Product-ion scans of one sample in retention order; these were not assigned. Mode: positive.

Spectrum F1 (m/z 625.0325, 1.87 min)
622.0274 1.00 | 623.0303 0.25 | 540.0042 0.18 | 477.9872 0.06 | 558.0100 0.04

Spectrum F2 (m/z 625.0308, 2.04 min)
622.0269 1.00 | 623.0298 0.29 | 540.0060 0.12 | 477.9872 0.07 | 558.0193 0.06

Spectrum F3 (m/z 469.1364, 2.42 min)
162.0535 1.00 | 134.0605 0.28 | 233.0586 0.25 | 162.0186 0.09 | 179.0475 0.09 | 187.0519 0.08 | 163.0619 0.07 | 135.0631 0.06
152.0585 0.05 | 92.0223 0.04 | 116.0158 0.04

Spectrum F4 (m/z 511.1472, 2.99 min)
178.0328 1.00 | 219.0562 0.99 | 199.0689 0.71 | 130.0512 0.66 | 146.0616 0.31 | 241.0787 0.29 | 153.0627 0.19 | 172.0563 0.18
220.0587 0.15 | 177.0339 0.15 | 145.0581 0.14 | 84.0478 0.13 | 230.0262 0.13 | 200.0793 0.12 | 112.0391 0.11 | 155.0818 0.11
136.0356 0.10 | 154.0525 0.10 | 322.0810 0.10 | 194.0237 0.10 | 179.0282 0.09 | 195.0812 0.08

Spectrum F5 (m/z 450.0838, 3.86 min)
228.0473 1.00 | 229.0484 0.21 | 274.0542 0.11 | 256.0391 0.07 | 182.0594 0.05 | 187.1071 0.04 | 104.1084 0.04 | 404.1973 0.04

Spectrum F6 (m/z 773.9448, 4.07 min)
480.2762 1.00 | 481.2803 0.28 | 462.2656 0.25 | 516.2969 0.20 | 498.2854 0.18 | 482.2769 0.08 | 463.2688 0.07 | 517.3014 0.06
499.2894 0.05

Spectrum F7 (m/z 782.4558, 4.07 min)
480.2764 1.00 | 516.2967 0.37 | 481.2784 0.32 | 538.2786 0.26 | 498.2867 0.21 | 462.2646 0.20 | 517.3013 0.11 | 482.2763 0.09
499.2888 0.06 | 539.2822 0.06 | 463.2708 0.05

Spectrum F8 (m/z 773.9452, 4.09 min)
480.2759 1.00 | 481.2797 0.29 | 462.2652 0.20 | 498.2866 0.16 | 516.2963 0.15 | 482.2783 0.09 | 463.2682 0.06 | 499.2892 0.05
517.3005 0.05

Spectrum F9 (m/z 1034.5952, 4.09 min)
480.2762 1.00 | 481.2794 0.33 | 462.2653 0.17 | 498.2871 0.16 | 516.2974 0.15 | 482.2779 0.10 | 1031.5913 0.06 | 499.2905 0.06
463.2685 0.06 | 517.3011 0.04

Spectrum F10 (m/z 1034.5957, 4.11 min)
480.2761 1.00 | 481.2794 0.32 | 498.2864 0.19 | 462.2654 0.17 | 516.2965 0.13 | 1031.5901 0.10 | 482.2782 0.10 | 1032.5956 0.06
499.2903 0.06 | 463.2687 0.05 | 517.3004 0.04

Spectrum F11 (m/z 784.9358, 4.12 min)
480.2769 1.00 | 538.2794 0.30 | 481.2798 0.26 | 498.2877 0.22 | 516.2989 0.17 | 462.2662 0.17 | 539.2835 0.09 | 482.2760 0.08
517.2996 0.07 | 499.2925 0.06 | 463.2666 0.05 | 533.3237 0.04

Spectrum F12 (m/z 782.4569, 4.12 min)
480.2748 1.00 | 481.2785 0.34 | 498.2872 0.25 | 538.2810 0.24 | 516.2968 0.23 | 462.2640 0.19 | 517.3008 0.10 | 482.2747 0.07
533.3234 0.07 | 499.2899 0.07 | 539.2828 0.06 | 463.2693 0.05

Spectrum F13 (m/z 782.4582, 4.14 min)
480.2746 1.00 | 481.2773 0.29 | 498.2858 0.28 | 516.2980 0.28 | 538.2775 0.24 | 462.2639 0.17 | 482.2772 0.11 | 533.3224 0.08
499.2873 0.07 | 463.2705 0.06 | 539.2805 0.05 | 517.3048 0.04

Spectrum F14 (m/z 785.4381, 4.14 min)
480.2754 1.00 | 481.2788 0.37 | 538.2801 0.33 | 498.2869 0.29 | 516.2963 0.21 | 462.2639 0.18 | 539.2800 0.12 | 482.2751 0.11
463.2690 0.08 | 499.2886 0.08 | 533.3252 0.08 | 517.3044 0.07 | 534.3276 0.04

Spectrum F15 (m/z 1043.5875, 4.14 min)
480.2759 1.00 | 1031.5939 0.86 | 1032.5946 0.57 | 516.2968 0.44 | 1033.5952 0.33 | 481.2779 0.30 | 498.2859 0.30 | 538.2764 0.25
533.3244 0.17 | 499.2902 0.16 | 517.2991 0.13 | 1034.6005 0.13 | 539.2853 0.11 | 462.2664 0.09 | 482.2789 0.09 | 483.2728 0.06
518.2966 0.05 | 500.2944 0.04 | 1032.4861 0.04

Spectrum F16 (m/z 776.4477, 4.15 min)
480.2761 1.00 | 481.2795 0.31 | 498.2868 0.23 | 462.2655 0.19 | 482.2779 0.10 | 516.2970 0.10 | 499.2899 0.07 | 463.2686 0.06

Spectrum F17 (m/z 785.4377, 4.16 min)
480.2762 1.00 | 538.2802 0.35 | 481.2786 0.32 | 498.2850 0.26 | 462.2655 0.21 | 516.2990 0.16 | 482.2782 0.13 | 499.2884 0.10
539.2797 0.10 | 517.2991 0.07 | 533.3247 0.07 | 463.2682 0.06 | 126.0215 0.04

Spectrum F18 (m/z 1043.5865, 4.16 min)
480.2768 1.00 | 1031.5905 0.85 | 1032.5908 0.67 | 516.2968 0.59 | 498.2858 0.36 | 1033.6011 0.31 | 481.2792 0.30 | 538.2787 0.27
499.2863 0.13 | 517.2970 0.11 | 482.2850 0.11 | 533.3220 0.09 | 1034.6019 0.09 | 539.2811 0.08 | 462.2628 0.07 | 518.2938 0.05
532.2911 0.05 | 463.2698 0.04 | 540.2710 0.04 | 514.2877 0.04

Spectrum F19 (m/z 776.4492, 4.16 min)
480.2759 1.00 | 481.2791 0.30 | 498.2858 0.22 | 462.2649 0.21 | 482.2780 0.09 | 516.2966 0.08 | 463.2685 0.07 | 499.2897 0.07
126.0220 0.04

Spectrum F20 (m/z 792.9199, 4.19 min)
480.2742 1.00 | 481.2737 0.33 | 538.2795 0.32 | 498.2906 0.24 | 462.2621 0.18 | 499.2862 0.15 | 463.2642 0.15 | 482.2769 0.12
539.3016 0.10 | 533.3235 0.09 | 516.2986 0.08 | 554.2623 0.07 | 355.2555 0.05 | 517.3035 0.04 | 133.1038 0.04

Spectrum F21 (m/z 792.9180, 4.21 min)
480.2736 1.00 | 538.2816 0.45 | 481.2784 0.39 | 462.2722 0.36 | 498.2871 0.26 | 516.2981 0.16 | 539.2833 0.15 | 482.2801 0.15
463.2658 0.15 | 478.2601 0.09 | 540.2811 0.07 | 514.2663 0.06 | 533.2896 0.06 | 532.2864 0.06 | 554.2537 0.06 | 159.1182 0.05
499.2929 0.05 | 541.2903 0.05 | 499.2625 0.05 | 792.9224 0.05 | 483.2679 0.05 | 518.2352 0.05

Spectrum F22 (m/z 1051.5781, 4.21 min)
480.2740 1.00 | 1031.5828 0.72 | 538.2784 0.52 | 498.2868 0.51 | 516.2994 0.41 | 1032.5891 0.40 | 532.2943 0.33 | 533.3147 0.33
481.2784 0.31 | 1033.5938 0.22 | 514.2834 0.22 | 499.2893 0.15 | 517.2922 0.14 | 539.2813 0.13 | 500.2837 0.13 | 1048.5864 0.10
534.2870 0.09 | 496.2622 0.09 | 1047.5631 0.08 | 462.2706 0.08 | 482.2718 0.08 | 534.3242 0.07

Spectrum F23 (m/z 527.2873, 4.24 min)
480.2745 1.00 | 462.2694 0.67 | 481.2793 0.55 | 337.2498 0.55 | 126.0232 0.46 | 148.0042 0.40 | 355.2618 0.34 | 502.2611 0.32
463.2730 0.30 | 520.2767 0.23 | 498.2853 0.17 | 496.2728 0.16 | 319.2375 0.15 | 503.2746 0.14 | 128.0253 0.11 | 478.2530 0.11
314.1304 0.11 | 482.2664 0.10 | 356.2787 0.10 | 159.1151 0.10 | 309.2526 0.09 | 483.2715 0.09

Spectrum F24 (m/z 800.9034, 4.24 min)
480.2752 1.00 | 462.2660 0.29 | 498.2895 0.23 | 481.2759 0.20 | 482.2725 0.19 | 538.2846 0.09 | 539.2802 0.08 | 463.2692 0.07
518.3016 0.06 | 499.2950 0.06 | 126.0297 0.05 | 337.2457 0.05 | 792.9110 0.05 | 532.3044 0.05 | 517.3016 0.05 | 315.1431 0.05
464.2774 0.04 | 496.2851 0.04 | 108.0115 0.04 | 355.2596 0.04

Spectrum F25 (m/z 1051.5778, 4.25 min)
480.2772 1.00 | 1031.5918 0.59 | 538.2789 0.48 | 1032.5951 0.41 | 516.2977 0.37 | 498.2867 0.34 | 481.2786 0.29 | 532.2964 0.28
539.2821 0.26 | 1033.5902 0.22 | 533.3013 0.16 | 482.2797 0.16 | 499.2914 0.13 | 496.2655 0.11 | 514.2811 0.11 | 462.2598 0.09
1051.5828 0.09 | 515.2935 0.08 | 1034.5883 0.07 | 517.2963 0.07 | 536.2620 0.07 | 1048.5933 0.07

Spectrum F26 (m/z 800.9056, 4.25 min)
480.2769 1.00 | 462.2646 0.44 | 481.2777 0.31 | 482.2713 0.16 | 498.2866 0.11 | 126.0217 0.10 | 538.2755 0.07 | 539.2718 0.06
337.2430 0.05 | 499.2924 0.04

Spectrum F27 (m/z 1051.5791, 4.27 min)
480.2768 1.00 | 1031.5869 0.51 | 516.2956 0.46 | 538.2801 0.44 | 498.2842 0.36 | 1032.5941 0.33 | 514.2794 0.26 | 533.3060 0.24
532.2905 0.23 | 481.2761 0.22 | 1033.5911 0.20 | 496.2669 0.17 | 517.3033 0.14 | 515.2921 0.12 | 462.2640 0.10 | 499.2863 0.09
536.2651 0.09 | 534.2982 0.09 | 534.3253 0.08 | 1034.5853 0.08 | 1047.5796 0.08 | 537.2649 0.07

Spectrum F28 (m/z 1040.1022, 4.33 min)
480.2767 1.00 | 1031.5908 0.68 | 496.2717 0.49 | 516.2975 0.48 | 1032.5951 0.42 | 498.2863 0.33 | 481.2793 0.28 | 538.2784 0.27
514.2809 0.24 | 1033.5936 0.22 | 532.2941 0.15 | 517.3021 0.11 | 533.3209 0.11 | 482.2785 0.11 | 1030.5653 0.11 | 1029.5806 0.10
497.2758 0.10 | 462.2660 0.10 | 499.2865 0.09 | 536.2642 0.09 | 539.2820 0.07 | 1011.5698 0.07

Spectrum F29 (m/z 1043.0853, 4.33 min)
1031.5923 1.00 | 480.2766 0.98 | 496.2737 0.54 | 1032.5994 0.53 | 516.2986 0.49 | 514.2833 0.40 | 498.2849 0.36 | 532.2925 0.33
538.2795 0.32 | 481.2743 0.28 | 1033.5999 0.25 | 531.3040 0.20 | 497.2750 0.17 | 536.2638 0.16 | 533.3112 0.14 | 1029.5784 0.13
462.2662 0.13 | 1030.5914 0.12 | 482.2752 0.11 | 539.2814 0.11 | 1011.5569 0.11 | 1034.5847 0.10

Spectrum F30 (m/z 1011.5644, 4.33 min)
496.2715 1.00 | 480.2753 0.53 | 498.2863 0.35 | 497.2719 0.30 | 462.2603 0.15 | 478.2553 0.13 | 481.2854 0.11 | 499.2943 0.09
463.2666 0.06 | 319.1531 0.05 | 126.0244 0.05

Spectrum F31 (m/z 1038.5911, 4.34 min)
480.2765 1.00 | 496.2726 0.93 | 1031.5903 0.93 | 1032.5936 0.56 | 516.2975 0.48 | 498.2861 0.40 | 481.2796 0.37 | 1029.5706 0.37
538.2817 0.29 | 514.2786 0.27 | 1033.5929 0.27 | 497.2714 0.26 | 482.2778 0.25 | 1034.5896 0.23 | 532.2876 0.22 | 1011.5635 0.22
1012.5636 0.21 | 499.2906 0.20 | 517.2990 0.18 | 462.2641 0.18 | 536.2633 0.17 | 531.3036 0.17

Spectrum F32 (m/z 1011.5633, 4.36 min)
496.2713 1.00 | 480.2762 0.29 | 497.2734 0.28 | 498.2851 0.21 | 478.2582 0.19 | 462.2651 0.10 | 481.2776 0.07 | 479.2622 0.06
499.2867 0.06

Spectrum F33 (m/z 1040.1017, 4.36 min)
496.2724 1.00 | 480.2762 0.57 | 1031.5931 0.48 | 516.2972 0.33 | 498.2849 0.30 | 1032.6075 0.27 | 497.2728 0.27 | 1033.5974 0.24
536.2626 0.21 | 538.2775 0.21 | 531.3055 0.21 | 1011.5624 0.20 | 1029.5740 0.16 | 462.2682 0.13 | 481.2803 0.12 | 499.2944 0.12
517.2980 0.11 | 532.3041 0.11 | 482.2811 0.10 | 1012.5768 0.09 | 537.2665 0.09 | 533.3270 0.09

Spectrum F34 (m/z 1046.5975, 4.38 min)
496.2698 1.00 | 480.2744 0.40 | 497.2759 0.38 | 532.2955 0.32 | 498.2801 0.28 | 516.2966 0.28 | 1031.6016 0.25 | 538.2740 0.23
1011.5644 0.21 | 533.3172 0.21 | 1032.5876 0.20 | 514.2805 0.20 | 531.3127 0.19 | 518.2532 0.15 | 481.2780 0.13 | 515.2927 0.11
1029.5839 0.10 | 1012.5583 0.10 | 462.2604 0.09 | 478.2607 0.08 | 536.2621 0.08 | 1033.5922 0.07

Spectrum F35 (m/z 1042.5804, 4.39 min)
496.2699 1.00 | 480.2780 0.33 | 497.2759 0.31 | 516.2965 0.24 | 538.2751 0.20 | 498.2868 0.17 | 514.2823 0.17 | 1031.5936 0.17
532.2984 0.16 | 1011.5656 0.14 | 1032.6046 0.13 | 531.3168 0.13 | 481.2830 0.11 | 533.3144 0.10 | 478.2581 0.10 | 536.2645 0.10
518.2589 0.10 | 1012.5822 0.08 | 1033.5891 0.08 | 462.2712 0.08 | 515.2840 0.07 | 482.2952 0.07

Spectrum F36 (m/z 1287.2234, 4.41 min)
496.2745 1.00 | 497.2724 0.33 | 1011.5650 0.25 | 884.5188 0.20 | 1012.5600 0.17 | 1009.5447 0.15 | 1031.5728 0.14 | 886.5536 0.13
480.2698 0.13 | 991.5235 0.13 | 993.5672 0.12 | 1032.5981 0.12 | 885.5339 0.11 | 498.2834 0.11 | 1029.5745 0.10 | 1013.5913 0.10
1014.6068 0.10 | 1015.5713 0.09 | 887.5519 0.08 | 995.5777 0.08 | 884.5966 0.08 | 499.2806 0.08

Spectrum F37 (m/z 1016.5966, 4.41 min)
496.2717 1.00 | 480.2764 0.79 | 464.2807 0.78 | 498.2832 0.36 | 497.2749 0.34 | 481.2775 0.25 | 465.2852 0.24 | 482.2861 0.24
462.2651 0.22 | 478.2602 0.15 | 499.2892 0.10 | 463.2680 0.09 | 466.2805 0.06 | 126.0225 0.06 | 500.3013 0.06 | 479.2675 0.06
516.3020 0.06 | 483.2950 0.05

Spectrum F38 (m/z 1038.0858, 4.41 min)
496.2697 1.00 | 497.2729 0.29 | 480.2769 0.25 | 518.2568 0.23 | 538.2744 0.22 | 498.2766 0.21 | 522.2858 0.18 | 536.2639 0.18
464.2816 0.13 | 516.2935 0.12 | 1011.5746 0.11 | 478.2607 0.11 | 481.2738 0.10 | 537.2961 0.10 | 519.2597 0.10 | 523.2805 0.09
1012.5695 0.08 | 514.2849 0.07 | 482.2746 0.07 | 462.2623 0.06 | 886.5378 0.06 | 1031.5898 0.06

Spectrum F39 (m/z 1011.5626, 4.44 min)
462.2640 1.00 | 480.2740 0.83 | 498.2858 0.72 | 496.2697 0.42 | 516.2954 0.41 | 464.2795 0.33 | 478.2588 0.26 | 463.2688 0.18
481.2784 0.16 | 514.2820 0.16 | 499.2888 0.15 | 460.2500 0.13 | 497.2748 0.10 | 482.2895 0.10 | 517.2988 0.09 | 479.2642 0.07
465.2841 0.07 | 337.2511 0.06 | 500.2908 0.04 | 515.2841 0.04 | 461.2511 0.04

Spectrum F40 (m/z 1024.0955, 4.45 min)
516.2961 1.00 | 498.2861 0.81 | 1015.5980 0.52 | 480.2758 0.35 | 1016.5999 0.32 | 517.3021 0.30 | 499.2893 0.22 | 462.2636 0.18
496.2705 0.15 | 1017.6033 0.15 | 481.2795 0.11 | 514.2808 0.10 | 518.3004 0.09 | 1013.5723 0.09 | 464.2755 0.07 | 1011.5577 0.06
500.2948 0.06 | 1018.6047 0.05 | 478.2573 0.05 | 482.2819 0.05 | 1014.5910 0.05 | 533.3296 0.05

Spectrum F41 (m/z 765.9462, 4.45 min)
462.2658 1.00 | 480.2762 0.71 | 498.2871 0.71 | 516.2974 0.44 | 463.2695 0.27 | 464.2767 0.23 | 481.2786 0.21 | 499.2889 0.20
517.3030 0.13 | 482.2834 0.11 | 337.2485 0.08 | 465.2767 0.08 | 500.2891 0.07

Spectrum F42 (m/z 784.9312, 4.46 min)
538.2791 1.00 | 462.2649 0.74 | 480.2763 0.55 | 498.2883 0.50 | 539.2825 0.34 | 516.2982 0.29 | 463.2670 0.24 | 481.2803 0.13
520.2734 0.11 | 499.2946 0.09 | 464.2666 0.09 | 517.3049 0.09 | 337.2480 0.08 | 540.2841 0.08 | 536.2630 0.07 | 482.2745 0.06
518.2943 0.05 | 533.3237 0.05 | 500.2831 0.05 | 502.2600 0.04 | 496.2789 0.04

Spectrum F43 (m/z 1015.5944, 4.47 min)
462.2651 1.00 | 480.2755 0.79 | 498.2862 0.79 | 516.2973 0.37 | 463.2701 0.31 | 481.2788 0.22 | 499.2897 0.22 | 464.2736 0.14
517.3019 0.10 | 337.2515 0.09 | 482.2765 0.08 | 500.2902 0.07 | 518.2973 0.04

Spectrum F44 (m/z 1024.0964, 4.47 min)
516.2962 1.00 | 498.2864 0.73 | 1015.5967 0.50 | 480.2752 0.33 | 1016.6008 0.31 | 517.2999 0.25 | 499.2891 0.25 | 462.2670 0.22
1017.5978 0.15 | 481.2808 0.12 | 518.2994 0.10 | 496.2693 0.07 | 1018.5887 0.06 | 1013.5646 0.05 | 514.2811 0.05 | 478.2644 0.05
463.2675 0.04

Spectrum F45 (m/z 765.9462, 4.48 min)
462.2645 1.00 | 480.2750 0.79 | 498.2846 0.75 | 516.2978 0.51 | 463.2678 0.29 | 481.2784 0.25 | 499.2907 0.22 | 517.2992 0.20
464.2762 0.16 | 500.2876 0.11 | 482.2780 0.09 | 337.2496 0.08 | 518.2993 0.05 | 465.2865 0.05

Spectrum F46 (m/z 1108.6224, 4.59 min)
593.3334 1.00 | 594.3307 0.37 | 591.3115 0.27 | 592.3183 0.12 | 595.3373 0.10 | 593.2511 0.07 | 596.3570 0.05 | 463.2690 0.04
499.2789 0.04

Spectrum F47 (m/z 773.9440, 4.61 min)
462.2648 1.00 | 480.2755 0.74 | 498.2861 0.71 | 516.2966 0.36 | 463.2676 0.32 | 499.2900 0.21 | 481.2784 0.21 | 517.3010 0.11
337.2509 0.10 | 464.2660 0.09 | 482.2770 0.06 | 500.2863 0.06

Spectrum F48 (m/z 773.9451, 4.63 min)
462.2646 1.00 | 480.2754 0.74 | 498.2859 0.70 | 516.2964 0.37 | 463.2675 0.30 | 481.2788 0.22 | 499.2889 0.21 | 517.3005 0.11
337.2501 0.08 | 464.2659 0.08 | 500.2872 0.06 | 482.2756 0.06

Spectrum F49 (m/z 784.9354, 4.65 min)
538.2791 1.00 | 462.2661 0.63 | 480.2772 0.45 | 498.2867 0.44 | 539.2848 0.28 | 516.3000 0.25 | 463.2698 0.22 | 481.2791 0.14
520.2703 0.12 | 499.2903 0.12 | 540.2854 0.11 | 517.3055 0.06 | 337.2472 0.06 | 464.2665 0.05 | 500.2950 0.05 | 521.2720 0.05
482.2741 0.04

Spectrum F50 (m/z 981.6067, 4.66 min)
462.2671 1.00 | 480.2774 0.60 | 498.2845 0.39 | 516.2972 0.23 | 463.2709 0.21 | 481.2791 0.18 | 337.2553 0.13 | 499.2894 0.11
517.2983 0.08 | 464.2563 0.07 | 500.2874 0.05

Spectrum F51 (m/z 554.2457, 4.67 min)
554.2465 1.00 | 536.2296 0.12 | 148.0034 0.08 | 484.2414 0.06 | 337.2480 0.05 | 537.2323 0.04 | 502.2830 0.03 | 536.3160 0.03
413.2720 0.03 | 519.2333 0.03 | 319.2376 0.03 | 431.2899 0.03 | 500.1462 0.03 | 263.1823 0.03 | 180.0605 0.03 | 255.0410 0.03
251.1784 0.03 | 501.2149 0.03 | 184.0726 0.03 | 285.1918 0.03 | 544.1779 0.03 | 455.3401 0.03

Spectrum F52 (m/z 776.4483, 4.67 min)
462.2648 1.00 | 480.2753 0.72 | 498.2861 0.71 | 516.2967 0.37 | 463.2680 0.32 | 481.2783 0.20 | 499.2887 0.20 | 517.3001 0.11
337.2510 0.11 | 464.2678 0.08 | 500.2881 0.06 | 482.2790 0.06

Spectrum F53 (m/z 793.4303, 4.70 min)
538.2786 1.00 | 462.2647 0.96 | 480.2729 0.80 | 498.2876 0.63 | 516.2957 0.50 | 539.2795 0.44 | 463.2694 0.33 | 481.2769 0.28
499.2935 0.23 | 533.3287 0.22 | 337.2464 0.14 | 464.2724 0.13 | 520.2629 0.12 | 517.3035 0.10 | 534.3328 0.08 | 482.2824 0.08
560.2597 0.07 | 500.2934 0.07 | 540.2813 0.06 | 338.2589 0.05 | 518.3041 0.05 | 465.2691 0.04

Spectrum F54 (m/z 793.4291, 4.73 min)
462.2644 1.00 | 538.2766 0.88 | 498.2863 0.65 | 516.2944 0.58 | 480.2749 0.57 | 463.2646 0.31 | 499.2910 0.26 | 517.2980 0.26
533.3218 0.25 | 539.2822 0.25 | 481.2838 0.18 | 518.2941 0.15 | 464.2620 0.13 | 534.3396 0.10 | 540.2922 0.09 | 482.2840 0.09
520.2775 0.07 | 337.2503 0.05 | 465.2589 0.05 | 502.2502 0.04 | 281.1909 0.04

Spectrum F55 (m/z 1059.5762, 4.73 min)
498.2852 1.00 | 480.2770 0.97 | 462.2707 0.65 | 538.2833 0.44 | 516.2928 0.43 | 539.2815 0.32 | 1031.5896 0.29 | 481.2856 0.21
533.3221 0.20 | 499.2896 0.20 | 517.2999 0.19 | 463.2622 0.18 | 1032.5887 0.17 | 1053.5793 0.15 | 464.2689 0.14 | 337.2462 0.14
518.2916 0.13 | 500.2863 0.12 | 1055.5654 0.12 | 1033.5891 0.11 | 482.2721 0.08 | 540.2761 0.07

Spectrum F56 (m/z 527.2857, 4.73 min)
462.2679 1.00 | 463.2707 0.38 | 337.2534 0.28 | 502.2596 0.27 | 148.0025 0.26 | 395.2532 0.22 | 520.2751 0.18 | 480.2737 0.16
484.2383 0.14 | 338.2569 0.14 | 126.0232 0.11 | 227.1402 0.11 | 413.2607 0.11 | 213.1620 0.09 | 521.2598 0.09 | 464.2723 0.09
319.2332 0.08 | 227.1754 0.07 | 498.2793 0.07 | 396.2552 0.07 | 522.2818 0.07 | 377.2420 0.07

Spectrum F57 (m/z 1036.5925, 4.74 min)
462.2650 1.00 | 480.2758 0.86 | 498.2859 0.85 | 463.2673 0.63 | 499.2887 0.55 | 481.2792 0.52 | 516.2958 0.51 | 517.2993 0.28
500.2880 0.27 | 464.2657 0.27 | 1032.5936 0.27 | 482.2766 0.23 | 1031.5898 0.18 | 1033.5914 0.17 | 518.2964 0.14 | 337.2483 0.09
538.2776 0.07 | 465.2657 0.06 | 1034.5985 0.06 | 501.2906 0.05 | 483.2776 0.05 | 338.2542 0.04

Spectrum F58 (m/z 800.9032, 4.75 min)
462.2642 1.00 | 498.2876 0.61 | 480.2722 0.59 | 516.2972 0.43 | 463.2704 0.31 | 499.2924 0.24 | 538.2742 0.19 | 481.2801 0.17
533.3198 0.13 | 517.2953 0.11 | 482.2758 0.09 | 337.2563 0.06 | 534.3236 0.06 | 551.1978 0.06 | 464.2649 0.06 | 500.2923 0.06
539.2839 0.04 | 540.2892 0.04

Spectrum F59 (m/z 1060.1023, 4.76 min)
516.2953 1.00 | 1031.5919 0.74 | 533.3199 0.66 | 498.2859 0.60 | 1032.6013 0.49 | 517.3011 0.48 | 1053.5728 0.39 | 480.2769 0.35
1033.6002 0.21 | 538.2786 0.20 | 462.2603 0.20 | 534.3200 0.16 | 1054.5729 0.15 | 1013.5908 0.13 | 499.2881 0.13 | 518.2955 0.12
540.2664 0.12 | 1034.5933 0.10 | 481.2772 0.10 | 539.2812 0.10 | 536.3177 0.09 | 500.2841 0.08

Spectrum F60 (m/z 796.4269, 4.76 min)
538.2780 1.00 | 462.2658 0.97 | 498.2856 0.71 | 480.2753 0.65 | 539.2837 0.48 | 516.2952 0.40 | 517.3026 0.28 | 481.2805 0.27
499.2851 0.24 | 463.2750 0.24 | 464.2705 0.20 | 533.3293 0.17 | 551.1974 0.12 | 337.2514 0.11 | 500.3014 0.10 | 520.2666 0.10
516.1947 0.07 | 482.2711 0.07 | 516.2530 0.07 | 518.2868 0.06 | 483.3030 0.06 | 521.2822 0.05

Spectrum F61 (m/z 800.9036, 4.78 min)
498.2893 1.00 | 462.2643 0.95 | 480.2758 0.91 | 516.2968 0.54 | 463.2644 0.29 | 533.3212 0.23 | 538.2823 0.22 | 499.2883 0.21
517.3007 0.21 | 481.2800 0.19 | 337.2484 0.16 | 551.2000 0.13 | 500.2980 0.11 | 518.3054 0.11 | 464.2681 0.10 | 482.2856 0.10
534.3203 0.07 | 560.2542 0.06 | 462.2085 0.06 | 539.2935 0.06 | 338.2668 0.06 | 269.1574 0.05

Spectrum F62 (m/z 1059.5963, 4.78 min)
516.2979 1.00 | 1031.5986 0.60 | 498.2920 0.59 | 533.3287 0.44 | 1032.5869 0.29 | 517.2968 0.24 | 480.2722 0.24 | 534.3287 0.19
1033.5906 0.18 | 499.2825 0.16 | 1053.5680 0.15 | 539.2658 0.13 | 482.2878 0.12 | 462.2716 0.12 | 1056.5586 0.11 | 500.2916 0.10
1055.5679 0.10 | 1054.5907 0.09 | 482.2014 0.08 | 498.2512 0.08 | 538.2849 0.08 | 481.2725 0.07

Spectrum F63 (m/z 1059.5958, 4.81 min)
533.3228 1.00 | 498.2875 0.77 | 1031.5914 0.60 | 516.2966 0.57 | 462.2663 0.35 | 1032.5990 0.33 | 538.2787 0.32 | 534.3236 0.25
480.2738 0.24 | 1053.5774 0.24 | 499.2900 0.22 | 1054.5873 0.20 | 1056.5737 0.16 | 481.2789 0.15 | 517.2949 0.13 | 535.3470 0.12
539.2773 0.12 | 463.2703 0.11 | 1055.5365 0.11 | 1049.6129 0.10 | 500.2789 0.09 | 1033.6064 0.09

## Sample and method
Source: Mus musculus
Acquired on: maXis 4G
Extract: methanol-water (7:3)
Treatment: glycocholic acid gavage
Material: gallbladder
Study: Bile acids gavage experiment
MassIVE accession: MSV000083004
